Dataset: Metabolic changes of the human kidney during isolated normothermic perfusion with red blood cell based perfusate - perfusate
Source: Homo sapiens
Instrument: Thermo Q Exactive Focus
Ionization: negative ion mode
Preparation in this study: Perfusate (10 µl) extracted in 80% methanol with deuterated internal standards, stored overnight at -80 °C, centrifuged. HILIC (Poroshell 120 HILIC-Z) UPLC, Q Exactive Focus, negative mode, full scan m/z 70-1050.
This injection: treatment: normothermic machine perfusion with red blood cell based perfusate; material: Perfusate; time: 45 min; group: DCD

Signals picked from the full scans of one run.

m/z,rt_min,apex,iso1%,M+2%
202.903,0.31,3.0e5,-,-
166.015,0.31,2.9e5,-,-
138.019,0.31,2.8e5,-,-
243.066,0.31,2.5e5,-,-
289.087,0.31,2.3e5,-,-
397.108,0.31,2.2e5,-,-
515.636,0.31,2.0e5,-,-
227.072,0.31,1.9e5,-,-
362.743,0.31,1.9e5,-,-
163.918,0.31,1.9e5,-,-
337.905,0.31,1.9e5,-,-
147.045,0.31,1.9e5,-,-
381.113,0.31,1.9e5,-,-
149.061,0.31,1.8e5,-,-
415.696,0.31,1.8e5,-,-
256.820,0.31,1.6e5,-,-
259.819,0.31,1.6e5,-,-
261.839,0.31,1.3e5,-,-
270.797,0.31,1.2e5,-,-
163.040,0.31,1.2e5,-,-
113.926,0.31,1.2e5,-,-
100.933,0.31,1.1e5,-,-
359.744,0.31,1.1e5,-,-
343.886,0.31,1.1e5,-,-
141.924,0.31,1.1e5,-,-
462.669,0.31,1.1e5,-,-
258.818,0.31,1.1e5,-,-
264.821,0.31,1.1e5,-,-
339.761,0.31,1.1e5,-,-
601.551,0.31,1.0e5,-,-
360.743,0.31,9.8e4,-,-
183.005,0.31,9.6e4,-,-
93.034,0.31,9.5e4,-,-
199.076,0.31,9.2e4,-,-
112.040,0.31,9.1e4,-,-
191.108,0.31,8.8e4,-,-
149.024,0.31,8.8e4,-,-
264.968,0.31,8.6e4,-,-
100.926,0.31,8.2e4,-,-
225.854,0.31,7.3e4,-,-
383.706,0.31,7.2e4,-,-
239.060,0.31,6.5e4,-,-
361.744,0.31,6.4e4,-,-
436.691,0.31,6.1e4,-,-
361.786,0.31,5.9e4,-,-
127.076,0.31,5.7e4,-,-
150.056,0.31,5.7e4,-,-
297.243,0.31,5.6e4,-,-
167.010,0.31,4.7e4,-,-
685.778,0.31,3.9e4,-,-
237.817,0.31,2.9e5,-,-
214.071,0.31,2.8e5,-,-
501.626,0.31,2.6e5,30,-
497.633,0.31,2.5e5,30,-
699.476,0.31,2.5e5,-,-
503.940,0.31,2.4e5,50,-
338.761,0.31,2.3e5,-,-
262.819,0.31,2.3e5,-,-
198.905,0.31,2.2e5,-,-
599.552,0.31,2.2e5,-,-
319.776,0.31,2.2e5,-,-
438.686,0.31,2.1e5,42,-
219.175,0.31,2.1e5,19,-
338.838,0.31,1.9e5,-,-
700.476,0.31,1.9e5,61,-
562.687,0.31,1.9e5,32,-
334.745,0.31,1.8e5,35,39
106.926,0.31,1.8e5,-,-
260.818,0.31,1.7e5,-,-
600.552,0.31,1.6e5,-,-
200.851,0.31,1.6e5,-,-
125.900,0.31,1.5e5,-,-
200.904,0.31,1.5e5,-,-
616.554,0.31,1.5e5,57,-
203.904,0.31,1.4e5,-,-
360.785,0.31,1.4e5,-,-
315.854,0.31,1.4e5,-,-
206.906,0.31,1.3e5,-,-
300.776,0.31,1.3e5,-,-
198.932,0.31,1.3e5,-,-
257.846,0.31,1.1e5,-,-
261.819,0.31,1.1e5,-,-
175.124,0.31,1.1e5,-,-
300.979,0.31,1.1e5,-,-
312.790,0.31,1.0e5,-,-
238.913,0.31,1.0e5,-,-
147.946,0.31,9.9e4,-,-
238.815,0.31,9.8e4,-,-
138.890,0.31,9.4e4,-,-
697.480,0.31,9.1e4,55,-
259.864,0.31,9.0e4,-,-
538.611,0.31,8.9e4,-,-
662.611,0.31,8.0e4,-,-
165.056,0.31,7.9e4,-,-
201.056,0.31,7.6e4,-,-
597.557,0.31,7.6e4,-,-
228.067,0.31,7.5e4,-,-
800.400,0.31,7.3e4,-,-
200.859,0.31,6.7e4,-,-
179.071,0.31,6.3e4,-,-
197.856,0.31,6.3e4,-,-
186.925,0.31,6.2e4,-,-
213.852,0.31,5.9e4,-,-
539.611,0.31,5.7e4,-,-
356.745,0.31,5.4e4,-,-
166.914,0.31,4.7e4,-,-
461.670,0.31,4.6e4,-,-
585.853,0.31,4.2e4,-,-
336.766,0.31,4.2e4,-,-
315.771,0.31,4.1e4,-,-
142.925,0.31,4.1e4,-,-
603.864,0.31,4.1e4,-,-
144.045,0.31,3.6e4,-,-
155.071,0.31,3.6e4,-,-
460.669,0.31,3.4e4,-,-
81.046,0.32,1.5e5,-,-
148.096,0.32,1.3e5,-,-
258.864,0.32,7.2e4,-,-
127.897,0.32,5.3e4,-,-
149.945,0.32,4.8e4,-,-
442.701,0.32,3.3e4,-,-
221.104,0.32,2.5e5,-,-
156.944,0.32,1.1e5,-,-
96.986,0.32,8.8e4,-,-
187.051,0.32,5.9e4,-,-
420.753,0.32,4.7e4,-,-
342.798,0.32,4.7e4,-,-
145.051,0.32,4.2e4,-,-
254.852,0.32,4.2e4,-,-
189.140,0.33,1.5e5,-,-
156.921,0.33,1.5e5,-,-
340.796,0.33,8.8e4,-,-
209.130,0.33,6.0e4,-,-
337.796,0.33,5.9e4,-,-
392.762,0.33,5.5e4,-,-
141.067,0.33,4.4e4,-,-
301.831,0.33,4.0e4,-,-
297.828,0.33,3.8e4,-,-
345.883,0.33,3.7e4,-,-
476.671,0.33,3.5e4,-,-
178.903,0.33,3.5e4,-,-
292.837,0.33,2.0e5,20,-
210.088,0.33,1.7e5,-,-
161.935,0.33,1.4e5,17,-
138.910,0.33,6.6e4,-,-
180.078,0.33,5.6e4,-,-
200.911,0.33,3.9e4,-,-
195.114,0.33,3.5e4,-,-
238.836,0.34,4.8e4,-,-
76.970,0.35,6.7e4,-,-
122.025,0.36,3.5e4,-,-
201.906,0.36,2.9e5,-,-
221.874,0.36,7.0e4,-,-
338.795,0.36,6.2e4,-,-
192.078,0.36,5.0e4,-,-
156.001,0.37,1.9e5,-,-
152.035,0.37,1.7e5,-,-
223.872,0.37,4.7e4,-,-
339.796,0.37,4.0e4,-,-
315.894,0.37,3.7e4,-,-
157.006,0.38,5.4e4,-,-
334.797,0.38,5.0e4,-,-
336.795,0.38,3.5e4,-,-
112.001,0.38,3.6e4,-,-
87.045,0.39,2.2e5,-,-
156.998,0.39,1.3e5,-,-
95.980,0.39,9.2e4,-,-
245.895,0.39,2.2e5,-,-
99.926,0.39,6.6e4,-,-
151.043,0.39,4.2e4,-,-
316.890,0.40,1.5e5,23,-
134.080,0.40,3.8e4,-,-
125.900,0.41,5.3e4,-,-
264.945,0.41,3.2e4,-,-
174.887,0.41,5.1e4,-,-
85.029,0.41,5.0e4,-,-
101.061,0.42,2.2e5,-,-
394.868,0.42,6.7e4,-,-
143.916,0.42,5.3e4,-,-
194.856,0.44,6.0e4,-,-
196.853,0.44,5.8e4,-,-
125.900,0.48,3.5e4,-,-
287.082,0.49,7.2e4,23,-
237.871,0.49,4.9e4,-,-
236.870,0.49,3.3e4,-,-
240.871,0.51,7.4e4,-,-
125.900,0.51,3.3e4,-,-
196.910,0.51,3.3e4,-,-
213.075,0.51,3.2e4,-,-
156.005,0.53,8.3e4,-,-
96.977,0.53,5.6e4,-,-
125.900,0.55,3.5e4,-,-
192.911,0.57,1.3e5,-,-
238.870,0.57,5.3e4,-,-
234.872,0.57,4.6e4,-,-
125.900,0.60,3.2e4,-,-
196.903,0.63,1.1e5,-,-
96.986,0.70,8.0e4,-,-
272.883,0.71,4.9e4,-,-
235.954,0.76,3.8e4,-,-
